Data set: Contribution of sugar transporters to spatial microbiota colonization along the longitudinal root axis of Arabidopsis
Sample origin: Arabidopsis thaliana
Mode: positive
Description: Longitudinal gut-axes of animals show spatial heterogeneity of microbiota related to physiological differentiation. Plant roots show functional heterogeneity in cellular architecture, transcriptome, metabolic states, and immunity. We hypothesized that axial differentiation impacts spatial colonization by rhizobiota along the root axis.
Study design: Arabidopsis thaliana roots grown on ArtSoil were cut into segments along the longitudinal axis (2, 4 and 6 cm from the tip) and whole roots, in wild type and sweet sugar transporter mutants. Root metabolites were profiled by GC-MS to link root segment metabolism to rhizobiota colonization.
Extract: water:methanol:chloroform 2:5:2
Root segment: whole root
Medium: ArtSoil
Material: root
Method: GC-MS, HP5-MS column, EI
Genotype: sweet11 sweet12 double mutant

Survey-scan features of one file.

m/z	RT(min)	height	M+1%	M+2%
189.0	17.20	5.4e3	-	-
364.2	17.20	4.3e3	-	-
221.1	17.20	4.1e3	-	-
365.1	17.20	3.9e3	-	-
395.1	17.20	3.4e3	-	-
173.1	17.20	3.8e3	-	-
277.1	17.20	2.8e3	-	-
253.1	17.26	5.7e3	26	-
207.0	17.29	1.8e4	25	14
341.0	17.29	1.1e4	37	21
295.1	17.29	9.1e3	33	21
326.9	17.29	4.3e3	34	25
265.0	17.29	2.8e3	-	-
401.0	17.29	5.3e3	34	29
267.0	17.29	5.2e3	26	21
415.0	17.29	4.7e3	41	30
325.0	17.29	3.4e3	36	-
503.1	17.29	3.3e3	48	-
369.1	17.29	3.0e3	38	30
205.0	17.30	2.9e3	-	-
144.1	17.31	5.3e3	-	-
174.1	17.31	4.1e3	-	-
156.1	17.31	3.6e3	-	-
116.0	17.31	3.2e3	-	-
284.2	17.33	7.7e3	21	-
70.0	17.33	3.8e3	-	-
152.1	17.33	2.9e3	-	-
205.0	17.37	2.7e3	-	-
217.1	17.37	1.3e4	-	-
331.1	17.37	5.8e3	-	-
129.0	17.37	4.5e3	-	-
169.0	17.37	4.1e3	22	-
271.1	17.37	3.2e3	30	25
243.1	17.37	3.0e3	-	-
189.0	17.37	2.5e3	-	-
361.2	17.38	1.4e4	30	18
332.1	17.38	2.9e3	-	-
368.1	17.38	5.1e3	-	-
100.0	17.38	3.4e3	-	-
396.2	17.39	3.1e3	34	21
